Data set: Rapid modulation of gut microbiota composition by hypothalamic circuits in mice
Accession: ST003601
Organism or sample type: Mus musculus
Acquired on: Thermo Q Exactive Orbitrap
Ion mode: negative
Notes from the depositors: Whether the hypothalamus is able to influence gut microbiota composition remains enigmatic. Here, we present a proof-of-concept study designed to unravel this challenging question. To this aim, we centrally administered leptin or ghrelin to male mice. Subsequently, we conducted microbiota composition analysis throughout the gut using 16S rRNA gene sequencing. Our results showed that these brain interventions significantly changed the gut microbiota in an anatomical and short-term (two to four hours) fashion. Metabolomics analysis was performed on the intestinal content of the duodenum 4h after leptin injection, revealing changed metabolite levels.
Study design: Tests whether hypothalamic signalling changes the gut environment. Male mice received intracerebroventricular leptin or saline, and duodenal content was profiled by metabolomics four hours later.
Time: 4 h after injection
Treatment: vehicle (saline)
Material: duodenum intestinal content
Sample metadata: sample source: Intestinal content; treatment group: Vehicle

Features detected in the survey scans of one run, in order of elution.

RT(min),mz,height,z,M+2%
10.60,173.0577,1.1e5,-,-
10.60,88.0046,7.0e4,-,-
10.60,140.0366,6.5e4,-,-
10.60,157.0378,5.1e4,-,-
10.60,189.0414,4.7e4,-,-
10.65,290.0646,1.9e5,-,-
10.65,192.0675,1.0e5,-,-
10.65,218.1039,9.3e4,-,-
10.65,176.0395,8.8e4,-,-
10.65,374.0265,7.0e4,-,-
10.65,132.0314,6.3e4,-,-
10.65,188.0760,5.1e4,-,-
10.71,120.9291,3.9e5,-,-
10.71,224.1297,1.2e5,-,-
10.71,289.0677,7.7e4,-,-
10.71,202.0364,7.0e4,-,-
10.76,550.7632,6.9e5,-,-
10.76,632.7294,6.3e5,-,-
10.76,634.7276,4.2e5,-,-
10.76,172.9866,2.5e5,-,-
10.76,286.8534,2.1e5,-,-
10.76,300.8781,1.9e5,-,-
10.76,384.8395,1.8e5,-,-
10.76,145.9509,1.3e5,-,-
10.76,718.6894,1.3e5,-,-
10.76,248.0776,1.2e5,-,-
10.76,280.9081,1.2e5,-,-
10.76,800.6528,1.0e5,-,-
10.76,202.8928,1.0e5,-,-
10.76,370.8152,8.5e4,-,-
10.76,802.6507,7.8e4,-,-
10.76,190.0516,6.1e4,-,-
10.76,141.0318,4.8e4,-,-
10.81,716.6907,2.6e5,-,-
10.81,185.0938,2.6e5,-,-
10.81,196.9476,7.5e4,-,-
10.81,364.8702,7.0e4,-,-
10.81,142.9764,6.3e4,-,-
10.81,266.9498,6.3e4,-,-
10.87,114.0574,6.3e5,-,-
10.87,154.0588,4.9e5,-,-
10.87,201.1252,2.7e5,-,-
10.87,194.0678,2.5e5,-,-
10.87,137.1057,2.2e5,-,-
10.87,224.0782,2.0e5,-,-
10.87,137.0368,1.3e5,-,-
10.87,174.0998,1.3e5,-,-
10.87,180.0167,6.9e4,-,-
10.87,210.0777,6.8e4,-,-
10.87,91.9908,6.4e4,-,-
10.92,163.0259,7.5e5,-,-
10.92,91.0276,4.0e5,-,-
10.92,180.0675,3.1e5,-,-
10.92,120.0712,9.7e4,-,-
10.92,124.0416,9.2e4,-,-
10.92,150.0406,9.1e4,-,-
10.92,400.2789,7.5e4,-,-
10.92,176.0937,6.8e4,-,-
10.97,375.2755,1.2e5,-,-
10.97,401.2913,7.5e4,-,-
10.97,453.2863,6.1e4,-,-
10.97,280.2363,5.1e4,-,-
11.03,191.9956,4.3e5,-,-
11.03,273.0199,2.2e5,-,-
11.03,125.0369,8.6e4,-,-
11.03,304.2364,6.7e4,-,-
11.03,94.0122,6.2e4,-,-
11.08,196.0735,3.9e5,-,-
11.08,387.1145,2.8e5,-,-
11.08,169.0516,1.2e5,-,-
11.08,66.0098,1.1e5,-,-
11.08,135.9722,9.5e4,-,-
11.08,100.9470,7.5e4,-,-
11.08,91.0191,6.8e4,-,-
11.08,124.9562,6.1e4,-,-
11.08,143.0360,5.6e4,-,-
11.08,115.0414,4.8e4,-,-
11.13,126.9372,7.9e5,-,-
11.13,105.0205,7.4e5,-,-
11.13,140.9873,7.0e5,-,-
11.13,154.9998,6.1e5,-,-
11.13,192.0345,5.5e5,-,-
11.13,375.1887,5.4e5,-,-
11.13,128.9343,5.4e5,-,-
11.13,416.2152,5.1e5,-,-
11.13,190.0188,4.6e5,-,-
11.13,122.0594,4.2e5,-,-
11.13,165.0416,3.9e5,-,-
11.13,179.0571,3.8e5,-,-
11.13,187.9426,3.7e5,-,-
11.13,68.9958,3.3e5,-,-
11.13,82.9546,3.2e5,-,-
11.13,133.0208,2.8e5,-,-
11.13,112.0417,2.8e5,-,-
11.13,232.9315,2.6e5,-,-
11.13,133.0197,2.5e5,-,-
11.13,514.2833,2.5e5,-,-
11.13,77.0287,2.3e5,-,-
11.13,686.1435,2.2e5,-,-
11.13,218.9642,2.0e5,-,-
11.13,98.9499,1.9e5,-,-
11.13,442.2308,1.8e5,-,-
11.13,172.9588,1.7e5,-,-
11.13,229.9376,1.7e5,-,-
11.13,286.1407,1.7e5,-,-
11.13,203.9373,1.6e5,-,-
11.13,294.0286,1.3e5,-,-
11.13,217.1199,1.2e5,-,-
11.13,83.0256,1.2e5,-,-
11.13,72.9933,9.2e4,-,-
11.13,233.9304,7.5e4,-,-
11.13,133.0565,4.9e4,-,-
11.13,131.0475,4.7e4,-,-
11.19,302.1358,6.2e5,-,-
11.19,320.0924,5.5e5,-,-
11.19,215.1404,2.9e5,-,-
11.19,171.0786,2.7e5,-,-
11.19,260.1248,2.4e5,-,-
11.19,433.1939,2.1e5,-,-
11.19,302.0469,1.8e5,-,-
11.19,301.1519,1.5e5,-,-
11.19,372.1891,1.3e5,-,-
11.19,254.9814,1.2e5,-,-
11.19,402.1995,1.2e5,-,-
11.19,92.0107,9.0e4,-,-
11.19,99.0096,7.1e4,-,-
11.19,126.0210,5.8e4,-,-
11.19,159.0674,5.5e4,-,-
11.19,183.0053,4.4e4,-,-
11.24,131.0722,5.4e4,-,-
11.29,283.1134,6.0e5,-,-
11.29,166.0398,3.7e5,-,-
11.29,214.0242,3.4e5,-,-
11.29,469.2416,5.9e4,-,-
11.29,453.2867,3.5e4,-,-
11.34,242.0543,5.5e5,-,-
11.34,173.0940,3.5e5,-,-
11.34,144.0677,1.5e5,-,-
11.40,78.9594,7.4e5,-,-
11.40,187.1096,4.5e5,-,-
11.40,156.9918,3.7e5,-,-
11.40,361.1730,3.3e5,-,-
11.40,245.9842,3.2e5,-,-
11.40,90.9802,2.5e5,-,-
11.40,190.9293,2.4e5,-,-
11.40,230.1150,1.7e5,-,-
11.40,308.0987,9.9e4,-,-
11.40,144.0466,6.7e4,-,-
11.40,122.0260,6.2e4,-,-
11.45,221.0607,5.7e5,-,-
11.45,86.0001,2.9e5,-,-
11.45,127.0162,1.0e5,-,-
11.45,104.0363,5.6e4,-,-
11.45,117.0572,5.0e4,-,-
11.50,176.0007,6.8e5,-,-
11.50,178.9737,2.6e5,-,-
11.55,246.9600,1.2e5,-,-
11.55,112.9998,1.0e5,-,-
11.55,194.0828,5.3e4,-,-
11.61,102.9579,5.6e5,-,-
11.61,157.0129,4.3e5,-,-
11.61,386.9401,3.9e5,-,-
11.61,589.9010,3.4e5,-,-
11.61,690.8811,3.1e5,-,-
11.61,186.0391,2.4e5,-,-
11.61,758.8687,2.1e5,-,-
11.61,534.9249,1.6e5,-,-
11.61,267.0983,1.3e5,-,-
11.61,224.9998,1.2e5,-,-
11.61,136.0358,9.5e4,-,-
11.61,156.0293,9.3e4,-,-
11.66,414.0433,5.0e5,-,-
11.66,91.0276,3.8e5,-,-
11.66,91.9908,8.4e4,-,-
11.66,180.9093,5.4e4,-,-
11.72,104.9551,1.6e5,-,-
11.72,250.9758,8.0e4,-,-
11.72,265.9503,4.9e4,-,-
11.77,222.9842,5.3e4,-,-
11.77,264.9341,4.4e4,-,-
11.82,391.0160,4.6e5,-,-
11.82,165.0426,2.3e5,-,-
11.82,112.9540,2.1e5,-,-
11.87,127.0527,1.7e5,-,-
11.87,229.1559,7.5e4,-,-
11.87,140.0366,6.9e4,-,-
11.87,165.0568,4.3e4,-,-
11.92,129.9770,6.6e5,-,-
11.92,91.0002,4.9e5,-,-
11.98,193.0361,2.9e5,-,-
11.98,267.0210,2.0e5,-,-
11.98,379.1296,1.9e5,-,-
11.98,164.0399,1.4e5,-,-
11.98,229.0046,7.2e4,-,-
11.98,308.0991,5.1e4,-,-
11.98,199.1096,4.4e4,-,-
11.98,154.0522,2.9e4,-,-
12.03,74.0249,7.4e5,-,-
12.03,114.0209,3.1e5,-,-
12.03,182.9863,2.6e5,-,-
12.03,71.0139,2.4e5,-,-
12.03,240.0106,2.2e5,-,-
12.03,226.0395,1.3e5,-,-
12.03,358.1731,1.3e5,-,-
12.03,171.0423,1.2e5,-,-
12.03,182.9975,1.2e5,-,-
12.03,304.0783,9.0e4,-,-
12.03,78.9588,5.3e4,-,-
12.03,331.1627,4.9e4,-,-
12.03,177.0414,3.6e4,-,-
12.08,200.0185,6.1e5,-,-
12.08,115.0050,5.7e5,-,-
12.08,234.0558,4.2e5,-,-
12.08,201.0888,4.0e5,-,-
12.08,91.0275,3.7e5,-,-
12.08,238.9944,2.3e5,-,-
12.08,154.9997,2.1e5,-,-
12.08,232.9321,1.1e5,-,-
12.08,182.9809,8.7e4,-,-
12.08,98.9498,6.8e4,-,-
12.08,72.0092,6.1e4,-,-
12.08,304.2363,5.6e4,-,-
12.08,166.0156,3.4e4,-,-
12.08,329.2702,3.3e4,-,-
12.08,178.9781,2.4e4,-,-
12.14,148.0450,4.5e5,-,-
12.14,505.2257,3.9e5,-,-
12.14,207.0452,3.4e5,-,-
12.14,217.0081,2.6e5,-,-
12.14,222.0000,2.2e5,-,-
12.14,182.9827,1.3e5,-,-
12.14,289.9866,1.1e5,-,-
12.14,120.0138,7.2e4,-,-
12.14,432.2102,6.7e4,-,-
12.14,124.0416,5.5e4,-,-
12.14,135.0519,3.6e4,-,-
12.14,229.0834,3.4e4,-,-
12.14,165.0315,3.0e4,-,-
12.19,90.9807,3.6e5,-,-
12.19,347.1575,3.1e5,-,-
12.19,128.9609,3.0e5,-,-
12.19,361.1733,2.3e5,-,-
12.19,242.1149,2.2e5,-,-
12.19,248.9604,2.1e5,-,-
12.19,83.0256,1.3e5,-,-
12.19,566.2772,1.1e5,-,-
12.19,82.9546,8.7e4,-,-
12.19,226.9969,7.0e4,-,-
12.19,302.1361,6.9e4,-,-
12.19,99.0095,5.2e4,-,-
12.19,450.2859,4.1e4,-,-
12.19,239.0780,4.0e4,-,-
12.24,218.9643,1.9e5,-,-
12.24,514.2831,1.7e5,-,-
12.24,540.2301,1.2e5,-,-
12.24,172.9588,1.1e5,-,-
12.24,124.0086,9.5e4,-,-
12.24,432.1737,6.3e4,-,-
12.24,141.9869,4.9e4,-,-
12.24,453.2857,4.8e4,-,-
12.24,236.0052,3.0e4,-,-
12.30,216.0994,3.1e5,-,-
12.30,418.1944,1.0e5,-,-
12.30,142.9829,9.2e4,-,-
12.30,229.0122,8.9e4,-,-
12.30,374.1685,5.3e4,-,-
12.30,90.9111,3.0e4,-,-
12.35,317.1467,5.4e5,-,-
12.35,202.0841,4.4e5,-,-
12.35,91.0278,3.9e5,-,-
12.35,68.9958,3.6e5,-,-
12.35,129.9770,3.1e5,-,-
12.35,246.1096,2.0e5,-,-
12.35,474.2203,1.2e5,1,-
12.35,347.0401,1.0e5,-,-
12.35,91.0194,1.0e5,-,-
12.35,135.0464,6.8e4,-,-
12.35,91.0222,5.9e4,-,-
12.35,119.0362,5.6e4,-,-
12.35,162.0783,5.1e4,-,-
12.35,113.0257,5.0e4,-,-
12.35,190.0552,4.3e4,-,-
12.35,154.0156,3.2e4,-,-
12.35,172.0626,3.2e4,-,-
12.40,86.0001,3.1e5,-,-
12.40,235.9539,1.8e5,-,-
12.40,435.1190,1.8e5,-,-
12.40,203.0680,1.2e5,-,-
12.40,96.0100,6.9e4,-,-
12.40,208.9352,6.8e4,-,-
12.40,157.9774,5.7e4,-,-
12.40,185.0575,5.5e4,-,-
12.40,130.9587,5.4e4,-,-
12.40,159.9731,5.2e4,-,-
12.40,423.2364,4.1e4,-,-
12.40,178.0519,2.9e4,-,-
12.46,230.0342,1.3e5,-,-
12.46,188.9825,8.7e4,-,-
12.46,197.9639,5.9e4,-,-
12.46,119.9483,3.3e4,-,-
12.51,238.0684,2.5e5,-,-
12.51,526.2144,2.4e5,-,-
12.51,243.0600,1.0e5,-,-
12.51,404.1790,9.6e4,-,-
12.51,228.0993,8.3e4,-,-
12.51,344.1575,7.5e4,-,-
12.51,453.3052,6.9e4,-,-
12.51,388.1841,5.5e4,-,-
12.51,144.9929,5.1e4,-,-
12.51,141.0318,4.8e4,-,-
12.51,126.9063,4.8e4,-,-
12.51,146.0834,4.2e4,-,-
12.51,237.0617,3.6e4,-,-
12.51,313.0984,3.5e4,-,-
12.51,188.9338,2.9e4,-,-
12.51,213.0889,2.5e4,-,-
12.56,242.0761,5.5e5,-,-
12.56,399.2753,3.0e5,-,-
12.56,300.0490,2.5e5,-,-
12.56,386.1682,2.3e5,-,-
12.56,331.1264,1.5e5,-,-
12.56,217.9922,6.8e4,-,-
12.56,183.0052,4.6e4,-,-
12.56,112.0417,3.6e4,-,-
12.62,91.0268,3.3e5,-,-
12.62,74.0249,1.8e5,-,-
12.62,220.0944,1.3e5,-,-
12.62,233.0783,1.2e5,-,-
12.62,91.0178,7.9e4,-,-
12.62,73.0296,3.9e4,-,-
12.62,84.0097,3.4e4,-,-
12.62,267.0726,2.5e4,-,-
12.67,102.0206,2.7e5,-,-
12.67,66.0098,1.2e5,-,-
12.67,182.9807,1.0e5,-,-
12.67,107.9951,4.8e4,-,-
12.67,271.2276,4.7e4,-,-
12.67,69.0095,3.3e4,-,-
12.72,282.0359,7.4e5,-,-
12.72,68.9958,3.3e5,-,-
12.72,140.0130,1.2e5,-,-
12.72,90.9935,1.1e5,-,-
12.72,152.9970,8.2e4,-,-
12.72,255.2327,3.5e4,-,-
12.72,84.9437,2.9e4,-,-
12.78,246.1096,4.3e5,-,-
12.78,451.2676,3.2e5,1,-
12.78,487.2154,2.6e5,-,-
12.78,303.1310,1.7e5,-,-
12.78,232.9316,1.3e5,-,-
12.78,182.9981,1.2e5,-,-
12.78,327.2333,1.0e5,1,-
12.78,113.0500,6.6e4,-,-
12.78,514.2625,5.8e4,-,-
12.78,134.0010,4.9e4,-,-
12.78,118.0061,4.2e4,-,-
12.78,220.9628,3.4e4,-,-
12.78,182.9235,2.8e4,-,-
12.83,232.0942,6.8e5,-,-
12.83,274.1043,3.6e5,-,-
12.83,276.1200,2.8e5,1,-
12.83,187.9426,1.6e5,-,-
12.83,339.1160,1.1e5,-,-
12.83,295.0895,1.1e5,-,-
12.83,133.0207,9.7e4,-,-
12.83,400.2789,7.8e4,-,-
12.83,177.0416,4.7e4,-,-
12.83,189.0889,2.6e4,-,-
12.88,418.1946,2.3e5,-,-
12.88,71.0139,2.2e5,-,-
12.88,154.9997,1.6e5,-,-
12.88,254.0154,1.2e5,-,-
12.88,136.8643,8.0e4,-,-
12.88,135.9722,7.1e4,-,-
12.88,467.3018,6.9e4,-,-
12.88,299.0994,6.9e4,-,-
12.88,304.1151,5.9e4,-,-
12.88,171.0423,5.0e4,-,-
12.88,139.0049,4.6e4,-,-
12.88,233.9357,4.0e4,-,-
12.88,82.9467,3.3e4,-,-
12.94,175.0733,6.8e5,-,-
12.94,91.0277,4.4e5,-,-
12.94,164.9580,4.2e5,-,-
12.94,142.9762,3.6e5,-,-
12.94,175.0258,2.2e5,-,-
12.94,182.9826,1.5e5,-,-
12.94,181.9482,1.0e5,-,-
12.94,216.9288,1.0e5,-,-
12.94,159.9663,1.0e5,-,-
12.94,232.9446,9.0e4,-,-
12.94,255.0292,8.8e4,-,-
12.94,334.1258,7.5e4,-,-
12.94,333.1418,7.1e4,-,-
12.94,96.9611,6.9e4,-,-
12.94,321.0876,5.8e4,-,-
12.94,233.9303,5.0e4,-,-
12.94,283.2645,3.6e4,-,-
12.99,216.0994,7.9e5,-,-
12.99,68.9958,3.5e5,-,-
